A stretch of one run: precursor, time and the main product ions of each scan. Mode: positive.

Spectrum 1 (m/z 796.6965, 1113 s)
184.0488 [26]
464.4675 [16]
522.4783 [32]
558.4536 [27]
559.2158 [19]
613.5402 [52]
737.4631 [57]
738.6530 [100]
760.5840 [15]
761.5233 [23]
766.2564 [38]
777.8746 [22]
778.7278 [45]
779.6663 [38]

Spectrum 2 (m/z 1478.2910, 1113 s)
721.6738 [5]
738.6300 [51]
739.6003 [100]
740.6096 [53]
921.6681 [29]
922.6752 [56]
923.6519 [42]

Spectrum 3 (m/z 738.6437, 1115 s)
184.0053 [100]
184.9951 [15]
721.6278 [13]

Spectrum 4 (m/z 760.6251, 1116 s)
146.9816 [10]
577.5614 [100]
701.5543 [52]
760.6285 [5]

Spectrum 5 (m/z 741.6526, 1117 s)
124.9994 [4]
184.0730 [100]
185.0767 [33]
186.0774 [26]

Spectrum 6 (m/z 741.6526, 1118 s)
183.9794 [100]
184.9793 [41]
185.9810 [27]
186.9613 [4]
723.5008 [21]

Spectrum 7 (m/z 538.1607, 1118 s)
281.0605 [11]
281.9909 [4]
282.9727 [13]
504.9978 [44]
520.9958 [100]

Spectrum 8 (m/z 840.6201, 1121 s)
146.9817 [84]
211.9537 [27]
479.2899 [38]
526.3285 [39]
538.5737 [68]
550.4904 [36]
556.5859 [42]
562.8225 [28]
572.4699 [100]
621.4755 [37]
696.4587 [61]
718.5220 [55]
755.5380 [68]
781.5223 [70]

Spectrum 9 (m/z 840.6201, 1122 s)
526.3580 [7]
655.5575 [65]
688.4444 [7]
718.4753 [21]
755.4775 [90]
780.5330 [13]
781.4176 [42]
782.4935 [100]
804.5177 [9]
805.5261 [10]
808.5240 [13]
820.6092 [6]
822.6238 [11]
840.6075 [64]

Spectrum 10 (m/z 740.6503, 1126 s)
124.9995 [4]
184.0729 [100]
185.0765 [26]
186.0772 [10]

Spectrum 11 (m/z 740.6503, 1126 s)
183.9949 [100]
185.0051 [26]
185.9769 [10]
722.5569 [24]
740.6581 [7]

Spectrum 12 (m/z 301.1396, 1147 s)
188.9846 [4]
197.0993 [5]
201.1534 [5]
204.9677 [3]
213.2453 [3]
223.0268 [3]
224.2060 [5]
227.1264 [6]
240.2455 [100]
241.1109 [16]
243.1147 [7]
245.0817 [9]
283.2814 [24]
284.2582 [3]

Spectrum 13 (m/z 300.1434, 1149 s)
168.0676 [20]
194.1162 [5]
195.1408 [8]
196.9756 [9]
210.1934 [5]
239.8464 [16]
241.1094 [18]
243.0187 [9]
258.3214 [6]
264.0600 [7]
265.2086 [7]
270.9865 [8]
282.2161 [33]
283.2926 [100]

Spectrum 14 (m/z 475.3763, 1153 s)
99.0938 [6]
148.9138 [100]
155.0215 [27]
301.7195 [4]
303.0644 [62]
321.0920 [48]
419.1697 [22]
457.3612 [9]

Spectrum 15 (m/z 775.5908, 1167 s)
592.5040 [20]
715.8216 [13]
716.4976 [100]

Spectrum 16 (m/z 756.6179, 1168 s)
184.0731 [100]
185.0767 [33]
186.0775 [25]

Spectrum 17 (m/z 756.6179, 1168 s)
184.0150 [100]
185.0016 [38]
185.9740 [28]

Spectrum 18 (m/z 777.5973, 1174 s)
146.9816 [100]
147.9850 [9]
148.9857 [5]
570.5467 [6]
571.5498 [27]
572.5532 [28]
592.5284 [10]
593.5315 [42]
594.5352 [46]
717.5245 [15]
718.5268 [20]
777.5993 [10]

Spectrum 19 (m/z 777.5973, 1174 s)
592.5152 [3]
593.5159 [17]
594.4648 [11]
716.7416 [15]
717.5259 [100]
718.4108 [63]

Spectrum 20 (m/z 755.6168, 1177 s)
184.0729 [100]
185.0766 [24]
186.0773 [10]

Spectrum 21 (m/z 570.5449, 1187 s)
123.0247 [5]
134.9887 [10]
137.0577 [4]
149.1358 [7]
151.0487 [4]
158.1424 [4]
207.1707 [4]
225.1877 [46]
254.2607 [22]
272.2803 [100]
328.3123 [17]
496.5131 [14]
514.5502 [4]
553.5188 [4]

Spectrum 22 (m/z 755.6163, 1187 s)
184.0730 [100]
185.0766 [23]
186.0774 [9]
513.3045 [3]

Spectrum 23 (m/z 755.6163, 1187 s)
184.0240 [100]
185.0235 [24]
186.0276 [7]
448.3630 [3]
513.3173 [11]
712.5634 [3]

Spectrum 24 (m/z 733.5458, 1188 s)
120.9660 [50]
145.9977 [4]
164.0081 [92]
272.2961 [4]
401.2061 [4]
419.2165 [3]
448.2812 [9]
570.5470 [98]
592.5283 [100]
610.5402 [4]
690.5051 [28]
733.5486 [8]

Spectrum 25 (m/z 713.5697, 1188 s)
570.5662 [12]
571.6407 [29]
572.5045 [100]

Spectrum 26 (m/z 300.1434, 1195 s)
97.1025 [12]
98.0741 [8]
110.0145 [14]
136.8237 [8]
168.0536 [15]
168.9227 [12]
240.1571 [18]
241.1545 [11]
254.1772 [12]
259.0631 [9]
263.7435 [39]
280.0017 [11]
282.1461 [43]
283.0489 [100]

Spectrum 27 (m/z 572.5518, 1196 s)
123.0699 [9]
135.1420 [8]
137.1397 [7]
225.2554 [44]
226.2065 [28]
254.3051 [20]
272.3079 [72]
273.3307 [100]
328.3597 [10]
498.5658 [8]
514.3134 [7]
554.3453 [16]
555.4065 [40]
563.5319 [46]

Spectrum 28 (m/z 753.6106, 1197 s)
184.0170 [100]
185.0359 [13]
513.2754 [4]

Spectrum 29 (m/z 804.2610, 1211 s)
237.0014 [23]
311.0667 [3]
754.2757 [12]
755.1125 [100]

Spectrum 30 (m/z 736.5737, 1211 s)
124.9996 [4]
184.0730 [100]
185.0766 [24]
186.0774 [10]

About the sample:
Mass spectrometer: LTQ Velos ETD
Preparation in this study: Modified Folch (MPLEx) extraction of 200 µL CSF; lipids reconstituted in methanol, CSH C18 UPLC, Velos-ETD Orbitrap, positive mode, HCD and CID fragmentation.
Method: lipidomics LC-MS/MS positive mode
Run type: pooled QC
Project: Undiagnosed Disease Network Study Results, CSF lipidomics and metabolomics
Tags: metabolomics, lipidomics, rare disease, undiagnosed diseases, cerebrospinal fluid
Repository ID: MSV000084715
